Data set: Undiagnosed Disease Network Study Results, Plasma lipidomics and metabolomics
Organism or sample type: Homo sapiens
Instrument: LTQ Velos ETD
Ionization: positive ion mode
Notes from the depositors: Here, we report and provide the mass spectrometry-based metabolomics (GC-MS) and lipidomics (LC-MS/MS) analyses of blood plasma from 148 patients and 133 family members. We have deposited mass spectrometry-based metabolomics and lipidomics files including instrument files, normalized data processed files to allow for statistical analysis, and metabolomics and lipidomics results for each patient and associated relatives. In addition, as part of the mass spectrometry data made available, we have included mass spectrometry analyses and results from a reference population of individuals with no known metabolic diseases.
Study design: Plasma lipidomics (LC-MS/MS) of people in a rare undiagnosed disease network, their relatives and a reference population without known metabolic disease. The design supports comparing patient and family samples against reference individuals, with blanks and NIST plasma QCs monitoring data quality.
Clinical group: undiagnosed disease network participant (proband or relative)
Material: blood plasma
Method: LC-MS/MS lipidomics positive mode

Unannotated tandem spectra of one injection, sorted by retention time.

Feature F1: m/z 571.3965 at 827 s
| m/z | rel. int. |
|---|---|
| 203.144 | 12 |
| 225.234 | 10 |
| 293.228 | 8 |
| 304.197 | 9 |
| 327.195 | 11 |
| 332.953 | 10 |
| 364.671 | 14 |
| 371.132 | 7 |
| 372.267 | 8 |
| 383.263 | 7 |
| 385.789 | 16 |
| 399.414 | 10 |
| 413.399 | 16 |
| 451.401 | 18 |
| 461.353 | 8 |
| 470.154 | 7 |
| 483.163 | 8 |
| 486.203 | 36 |
| 487.199 | 40 |
| 489.284 | 19 |
| 489.913 | 24 |
| 496.588 | 7 |
| 500.524 | 9 |
| 511.517 | 17 |
| 512.521 | 10 |
| 513.451 | 77 |
| 521.807 | 8 |
| 523.633 | 7 |
| 527.344 | 40 |
| 528.734 | 9 |
| 535.532 | 21 |
| 536.463 | 30 |
| 544.747 | 16 |
| 553.286 | 73 |
| 554.460 | 80 |
| 563.102 | 100 |

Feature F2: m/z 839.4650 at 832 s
| m/z | rel. int. |
|---|---|
| 286.960 | 100 |
| 569.212 | 5 |
| 575.529 | 2 |
| 720.707 | 4 |
| 821.527 | 4 |

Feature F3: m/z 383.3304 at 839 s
| m/z | rel. int. |
|---|---|
| 107.124 | 3 |
| 117.084 | 4 |
| 123.084 | 7 |
| 145.170 | 4 |
| 149.083 | 4 |
| 157.121 | 16 |
| 159.015 | 5 |
| 163.124 | 9 |
| 175.200 | 12 |
| 191.213 | 7 |
| 211.137 | 5 |
| 225.107 | 4 |
| 229.222 | 6 |
| 239.209 | 7 |
| 245.242 | 4 |
| 247.262 | 25 |
| 252.224 | 4 |
| 257.235 | 7 |
| 271.236 | 10 |
| 272.990 | 5 |
| 285.315 | 3 |
| 298.002 | 6 |
| 299.164 | 7 |
| 301.113 | 8 |
| 303.370 | 4 |
| 309.242 | 5 |
| 313.385 | 4 |
| 319.325 | 3 |
| 323.178 | 17 |
| 325.219 | 7 |
| 327.231 | 5 |
| 339.201 | 11 |
| 355.327 | 8 |
| 356.832 | 5 |
| 365.317 | 100 |
| 366.321 | 15 |

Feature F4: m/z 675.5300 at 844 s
| m/z | rel. int. |
|---|---|
| 184.073 | 100 |
| 185.077 | 28 |
| 186.078 | 13 |

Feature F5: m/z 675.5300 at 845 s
| m/z | rel. int. |
|---|---|
| 184.051 | 100 |
| 185.069 | 36 |
| 186.066 | 16 |
| 338.302 | 11 |
| 657.552 | 14 |

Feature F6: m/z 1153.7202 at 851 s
| m/z | rel. int. |
|---|---|
| 288.916 | 21 |
| 474.429 | 26 |
| 508.090 | 15 |
| 520.642 | 12 |
| 591.434 | 27 |
| 625.394 | 24 |
| 627.629 | 22 |
| 710.434 | 14 |
| 744.683 | 17 |
| 756.337 | 15 |
| 825.903 | 16 |
| 828.360 | 12 |
| 833.383 | 21 |
| 839.574 | 19 |
| 854.440 | 15 |
| 882.406 | 13 |
| 883.781 | 34 |
| 904.677 | 24 |
| 959.609 | 14 |
| 979.694 | 22 |
| 1013.220 | 68 |
| 1017.291 | 17 |
| 1021.447 | 28 |
| 1056.519 | 41 |
| 1068.422 | 98 |
| 1071.783 | 100 |
| 1073.303 | 48 |
| 1077.451 | 17 |
| 1086.301 | 12 |
| 1092.036 | 29 |
| 1093.082 | 13 |
| 1094.428 | 28 |
| 1095.559 | 48 |
| 1110.995 | 94 |
| 1113.794 | 23 |
| 1121.465 | 22 |

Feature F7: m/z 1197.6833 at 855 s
| m/z | rel. int. |
|---|---|
| 132.987 | 4 |
| 226.069 | 4 |
| 336.066 | 100 |
| 704.543 | 4 |
| 722.555 | 2 |
| 744.536 | 3 |
| 866.595 | 2 |
| 884.605 | 49 |
| 1179.672 | 10 |
| 1197.682 | 12 |

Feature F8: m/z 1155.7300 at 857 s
| m/z | rel. int. |
|---|---|
| 331.254 | 51 |
| 458.850 | 15 |
| 488.863 | 34 |
| 551.536 | 29 |
| 635.425 | 20 |
| 685.325 | 14 |
| 726.441 | 54 |
| 741.552 | 20 |
| 770.938 | 32 |
| 783.545 | 57 |
| 791.459 | 33 |
| 821.709 | 59 |
| 882.548 | 17 |
| 892.456 | 28 |
| 928.499 | 31 |
| 987.626 | 18 |
| 1011.420 | 22 |
| 1067.064 | 68 |
| 1067.959 | 67 |
| 1070.385 | 92 |
| 1071.008 | 30 |
| 1072.862 | 45 |
| 1073.554 | 25 |
| 1087.481 | 57 |
| 1091.892 | 27 |
| 1093.727 | 35 |
| 1095.440 | 87 |
| 1096.305 | 32 |
| 1097.844 | 100 |
| 1098.540 | 26 |
| 1111.619 | 16 |
| 1123.705 | 52 |
| 1124.544 | 17 |
| 1126.153 | 32 |
| 1127.705 | 21 |
| 1137.696 | 47 |

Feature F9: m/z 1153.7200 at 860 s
| m/z | rel. int. |
|---|---|
| 672.567 | 15 |
| 695.373 | 15 |
| 723.129 | 22 |
| 761.421 | 16 |
| 818.288 | 12 |
| 840.471 | 10 |
| 841.607 | 10 |
| 944.738 | 11 |
| 976.707 | 18 |
| 983.479 | 13 |
| 1011.414 | 12 |
| 1012.623 | 16 |
| 1022.669 | 11 |
| 1035.376 | 13 |
| 1037.500 | 15 |
| 1051.137 | 10 |
| 1053.292 | 15 |
| 1068.514 | 100 |
| 1071.439 | 13 |
| 1077.968 | 11 |
| 1079.732 | 18 |
| 1081.796 | 20 |
| 1091.441 | 14 |
| 1093.557 | 30 |
| 1094.528 | 24 |
| 1095.714 | 34 |
| 1100.471 | 14 |
| 1109.158 | 21 |
| 1110.039 | 21 |
| 1114.381 | 11 |
| 1115.842 | 16 |
| 1121.386 | 12 |
| 1122.380 | 17 |
| 1130.233 | 31 |
| 1135.660 | 34 |
| 1147.036 | 12 |

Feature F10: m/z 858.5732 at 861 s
| m/z | rel. int. |
|---|---|
| 389.166 | 8 |
| 599.617 | 27 |
| 635.682 | 9 |
| 640.266 | 13 |
| 643.339 | 7 |
| 655.349 | 10 |
| 657.181 | 9 |
| 673.698 | 26 |
| 675.725 | 11 |
| 681.017 | 9 |
| 696.460 | 13 |
| 712.570 | 14 |
| 713.605 | 41 |
| 724.491 | 7 |
| 745.660 | 11 |
| 757.408 | 9 |
| 770.576 | 14 |
| 772.636 | 14 |
| 773.381 | 100 |
| 774.363 | 11 |
| 776.370 | 28 |
| 777.040 | 45 |
| 796.312 | 7 |
| 798.521 | 79 |
| 799.514 | 34 |
| 800.497 | 35 |
| 801.445 | 14 |
| 814.468 | 21 |
| 815.245 | 8 |
| 822.582 | 13 |
| 826.636 | 8 |
| 828.438 | 8 |
| 837.204 | 9 |
| 840.053 | 9 |
| 840.670 | 16 |
| 841.678 | 11 |

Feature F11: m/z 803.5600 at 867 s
| m/z | rel. int. |
|---|---|
| 184.073 | 3 |
| 219.174 | 100 |
| 220.178 | 83 |
| 221.181 | 19 |

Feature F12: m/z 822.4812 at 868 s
| m/z | rel. int. |
|---|---|
| 386.152 | 5 |
| 548.368 | 9 |
| 604.335 | 50 |
| 737.000 | 3 |
| 762.454 | 3 |
| 763.700 | 5 |
| 766.458 | 100 |
| 804.519 | 2 |

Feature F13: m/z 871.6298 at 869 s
| m/z | rel. int. |
|---|---|
| 184.944 | 6 |
| 219.142 | 55 |
| 220.006 | 6 |
| 441.290 | 7 |
| 501.191 | 6 |
| 505.552 | 8 |
| 516.327 | 6 |
| 524.516 | 6 |
| 529.570 | 31 |
| 541.239 | 7 |
| 587.661 | 6 |
| 597.332 | 9 |
| 637.351 | 8 |
| 653.415 | 7 |
| 695.664 | 6 |
| 707.457 | 7 |
| 717.811 | 7 |
| 745.215 | 10 |
| 753.328 | 11 |
| 755.283 | 7 |
| 759.502 | 8 |
| 761.629 | 6 |
| 784.398 | 20 |
| 786.486 | 100 |
| 787.289 | 21 |
| 789.316 | 32 |
| 789.986 | 11 |
| 811.581 | 40 |
| 812.417 | 27 |
| 813.478 | 35 |
| 814.546 | 12 |
| 827.648 | 23 |
| 829.262 | 6 |
| 835.815 | 7 |
| 853.375 | 27 |
| 854.159 | 9 |

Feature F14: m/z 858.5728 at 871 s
| m/z | rel. int. |
|---|---|
| 262.266 | 10 |
| 347.114 | 8 |
| 359.061 | 9 |
| 422.045 | 12 |
| 596.237 | 10 |
| 599.682 | 8 |
| 602.615 | 9 |
| 623.602 | 10 |
| 640.224 | 31 |
| 673.573 | 35 |
| 688.502 | 18 |
| 702.192 | 8 |
| 714.497 | 12 |
| 715.627 | 16 |
| 719.548 | 19 |
| 740.311 | 17 |
| 741.384 | 9 |
| 755.564 | 21 |
| 773.222 | 81 |
| 773.957 | 37 |
| 776.187 | 44 |
| 777.314 | 32 |
| 782.691 | 12 |
| 796.457 | 19 |
| 798.419 | 100 |
| 799.519 | 49 |
| 800.605 | 45 |
| 801.551 | 14 |
| 814.273 | 34 |
| 815.410 | 15 |
| 822.672 | 15 |
| 823.386 | 21 |
| 827.148 | 10 |
| 839.938 | 19 |
| 840.722 | 41 |
| 858.583 | 48 |

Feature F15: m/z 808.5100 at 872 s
| m/z | rel. int. |
|---|---|
| 152.007 | 19 |
| 153.011 | 2 |
| 219.175 | 10 |
| 220.178 | 6 |
| 241.157 | 10 |
| 242.160 | 6 |
| 370.174 | 42 |
| 371.177 | 31 |
| 372.179 | 4 |
| 588.341 | 14 |
| 589.345 | 33 |
| 590.347 | 8 |
| 808.515 | 100 |

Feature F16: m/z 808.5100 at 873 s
| m/z | rel. int. |
|---|---|
| 241.112 | 7 |
| 242.212 | 5 |
| 370.127 | 43 |
| 371.156 | 36 |
| 372.218 | 6 |
| 588.381 | 40 |
| 589.357 | 100 |
| 590.347 | 31 |
| 623.528 | 8 |
| 723.432 | 3 |
| 749.675 | 5 |

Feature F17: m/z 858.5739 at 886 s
| m/z | rel. int. |
|---|---|
| 287.056 | 9 |
| 431.075 | 8 |
| 528.694 | 9 |
| 578.511 | 9 |
| 579.592 | 10 |
| 606.370 | 10 |
| 640.500 | 9 |
| 673.621 | 50 |
| 695.200 | 9 |
| 715.528 | 23 |
| 717.472 | 12 |
| 740.346 | 12 |
| 741.348 | 10 |
| 743.162 | 12 |
| 744.262 | 9 |
| 753.519 | 8 |
| 755.672 | 12 |
| 758.478 | 13 |
| 773.442 | 100 |
| 774.294 | 32 |
| 775.558 | 16 |
| 776.463 | 18 |
| 777.102 | 8 |
| 784.518 | 14 |
| 798.530 | 40 |
| 799.517 | 57 |
| 800.576 | 61 |
| 801.489 | 16 |
| 802.367 | 9 |
| 815.031 | 9 |
| 821.765 | 8 |
| 822.630 | 12 |
| 823.622 | 11 |
| 826.786 | 27 |
| 840.700 | 33 |
| 841.650 | 18 |

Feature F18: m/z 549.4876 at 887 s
| m/z | rel. int. |
|---|---|
| 121.140 | 5 |
| 123.122 | 7 |
| 125.089 | 2 |
| 135.012 | 6 |
| 137.156 | 5 |
| 139.176 | 1 |
| 149.165 | 4 |
| 163.185 | 2 |
| 173.200 | 1 |
| 177.139 | 1 |
| 219.222 | 10 |
| 221.186 | 4 |
| 237.190 | 48 |
| 238.202 | 1 |
| 239.221 | 28 |
| 265.237 | 2 |
| 293.233 | 6 |
| 395.397 | 4 |
| 465.178 | 2 |
| 467.040 | 2 |
| 475.535 | 6 |
| 491.196 | 1 |
| 493.539 | 1 |
| 503.558 | 1 |
| 513.199 | 1 |
| 517.493 | 3 |
| 530.625 | 5 |
| 531.469 | 25 |
| 532.480 | 1 |
| 535.469 | 1 |
| 541.158 | 3 |
| 549.481 | 100 |

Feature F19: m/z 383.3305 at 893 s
| m/z | rel. int. |
|---|---|
| 81.021 | 4 |
| 97.007 | 5 |
| 107.046 | 6 |
| 109.149 | 4 |
| 121.105 | 7 |
| 130.923 | 5 |
| 133.122 | 5 |
| 145.150 | 5 |
| 147.086 | 4 |
| 157.113 | 12 |
| 161.155 | 4 |
| 163.105 | 9 |
| 173.100 | 6 |
| 177.155 | 6 |
| 183.079 | 4 |
| 185.162 | 6 |
| 187.029 | 4 |
| 213.176 | 5 |
| 229.248 | 9 |
| 243.176 | 5 |
| 247.303 | 17 |
| 253.144 | 11 |
| 255.250 | 4 |
| 257.116 | 9 |
| 283.302 | 5 |
| 285.265 | 6 |
| 298.933 | 5 |
| 301.076 | 13 |
| 309.157 | 4 |
| 323.152 | 13 |
| 324.062 | 5 |
| 325.181 | 13 |
| 327.192 | 9 |
| 347.215 | 5 |
| 365.241 | 100 |
| 366.347 | 8 |

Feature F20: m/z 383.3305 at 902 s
| m/z | rel. int. |
|---|---|
| 91.111 | 4 |
| 107.097 | 7 |
| 123.150 | 5 |
| 137.111 | 4 |
| 147.116 | 4 |
| 157.121 | 22 |
| 160.973 | 6 |
| 173.057 | 5 |
| 175.188 | 8 |
| 177.125 | 5 |
| 179.089 | 4 |
| 183.118 | 5 |
| 201.162 | 5 |
| 211.236 | 8 |
| 213.184 | 6 |
| 229.194 | 9 |
| 239.203 | 7 |
| 243.113 | 5 |
| 245.226 | 4 |
| 247.278 | 26 |
| 253.244 | 5 |
| 257.282 | 9 |
| 267.264 | 8 |
| 285.303 | 6 |
| 295.233 | 8 |
| 298.122 | 4 |
| 299.206 | 16 |
| 301.306 | 5 |
| 309.324 | 5 |
| 323.195 | 20 |
| 325.232 | 8 |
| 327.137 | 6 |
| 341.070 | 8 |
| 355.365 | 11 |
| 365.300 | 100 |
| 366.295 | 18 |

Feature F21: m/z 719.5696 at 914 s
| m/z | rel. int. |
|---|---|
| 184.033 | 17 |
| 437.356 | 7 |
| 465.316 | 100 |
| 637.352 | 2 |
| 659.093 | 2 |
| 660.545 | 3 |
| 661.511 | 3 |
| 684.189 | 2 |
| 701.495 | 21 |

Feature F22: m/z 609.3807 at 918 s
| m/z | rel. int. |
|---|---|
| 155.162 | 4 |
| 184.087 | 18 |
| 236.137 | 4 |
| 325.250 | 6 |
| 334.303 | 4 |
| 341.270 | 5 |
| 343.357 | 16 |
| 363.420 | 4 |
| 419.253 | 24 |
| 467.227 | 9 |
| 471.454 | 12 |
| 472.119 | 6 |
| 475.412 | 28 |
| 507.454 | 5 |
| 509.272 | 4 |
| 515.334 | 7 |
| 522.414 | 5 |
| 523.053 | 5 |
| 526.918 | 21 |
| 527.794 | 8 |
| 532.648 | 6 |
| 533.438 | 12 |
| 536.699 | 4 |
| 538.363 | 6 |
| 549.261 | 16 |
| 550.410 | 4 |
| 551.375 | 29 |
| 553.465 | 11 |
| 559.764 | 5 |
| 563.712 | 4 |
| 565.703 | 4 |
| 577.607 | 8 |
| 590.477 | 18 |
| 591.503 | 100 |
| 592.511 | 34 |
| 600.740 | 10 |

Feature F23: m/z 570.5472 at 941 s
| m/z | rel. int. |
|---|---|
| 121.041 | 4 |
| 123.113 | 5 |
| 125.038 | 2 |
| 135.092 | 8 |
| 137.134 | 4 |
| 149.065 | 5 |
| 151.100 | 3 |
| 153.110 | 3 |
| 163.120 | 2 |
| 172.203 | 3 |
| 207.158 | 5 |
| 225.184 | 45 |
| 254.266 | 19 |
| 272.289 | 100 |
| 283.323 | 2 |
| 328.331 | 15 |
| 496.551 | 16 |
| 514.569 | 3 |
| 553.561 | 3 |

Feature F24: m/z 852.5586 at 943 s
| m/z | rel. int. |
|---|---|
| 264.981 | 3 |
| 282.978 | 100 |
| 570.555 | 36 |
| 592.522 | 37 |
| 610.455 | 8 |

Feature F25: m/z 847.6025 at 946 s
| m/z | rel. int. |
|---|---|
| 283.001 | 30 |
| 445.338 | 16 |
| 459.232 | 14 |
| 567.294 | 43 |
| 640.673 | 14 |
| 667.144 | 19 |
| 693.561 | 17 |
| 702.877 | 19 |
| 726.495 | 25 |
| 727.578 | 30 |
| 728.680 | 18 |
| 742.617 | 12 |
| 745.453 | 24 |
| 749.518 | 18 |
| 751.455 | 43 |
| 752.334 | 22 |
| 755.436 | 13 |
| 760.544 | 19 |
| 762.344 | 77 |
| 765.281 | 70 |
| 766.206 | 27 |
| 779.476 | 22 |
| 784.982 | 22 |
| 786.101 | 15 |
| 787.350 | 58 |
| 788.434 | 100 |
| 789.632 | 80 |
| 790.511 | 17 |
| 803.436 | 30 |
| 804.169 | 24 |
| 805.500 | 17 |
| 815.280 | 14 |
| 817.689 | 22 |
| 829.316 | 81 |
| 830.166 | 30 |
| 831.674 | 18 |

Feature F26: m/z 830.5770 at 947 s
| m/z | rel. int. |
|---|---|
| 184.014 | 28 |
| 185.145 | 6 |
| 449.986 | 5 |
| 488.596 | 4 |
| 490.512 | 7 |
| 497.425 | 4 |
| 531.250 | 7 |
| 570.570 | 9 |
| 571.626 | 11 |
| 574.355 | 4 |
| 605.413 | 7 |
| 607.511 | 5 |
| 644.788 | 7 |
| 645.543 | 100 |
| 673.352 | 10 |
| 674.527 | 12 |
| 684.606 | 17 |
| 685.474 | 75 |
| 686.444 | 17 |
| 690.469 | 14 |
| 714.455 | 8 |
| 730.558 | 11 |
| 743.536 | 87 |
| 745.301 | 27 |
| 746.094 | 4 |
| 748.515 | 58 |
| 771.535 | 19 |
| 772.726 | 10 |
| 777.278 | 4 |
| 784.531 | 29 |
| 785.807 | 4 |
| 794.722 | 5 |
| 798.409 | 6 |
| 812.586 | 59 |
| 813.678 | 21 |
| 822.943 | 6 |

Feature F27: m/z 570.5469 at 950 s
| m/z | rel. int. |
|---|---|
| 121.137 | 4 |
| 125.129 | 3 |
| 135.080 | 9 |
| 137.099 | 5 |
| 149.090 | 5 |
| 151.164 | 4 |
| 153.063 | 3 |
| 163.105 | 3 |
| 225.173 | 49 |
| 254.282 | 16 |
| 271.273 | 6 |
| 272.281 | 100 |
| 273.320 | 2 |
| 328.319 | 13 |
| 514.384 | 9 |
| 552.485 | 6 |
| 553.556 | 3 |

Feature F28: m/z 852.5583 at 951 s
| m/z | rel. int. |
|---|---|
| 265.097 | 2 |
| 283.020 | 100 |
| 570.558 | 38 |
| 592.574 | 37 |
| 610.602 | 9 |

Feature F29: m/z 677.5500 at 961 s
| m/z | rel. int. |
|---|---|
| 125.000 | 2 |
| 184.073 | 100 |
| 185.077 | 28 |
| 186.078 | 13 |

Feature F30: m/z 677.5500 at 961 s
| m/z | rel. int. |
|---|---|
| 184.004 | 100 |
| 185.008 | 32 |
| 186.015 | 13 |
| 658.639 | 3 |
| 659.513 | 11 |
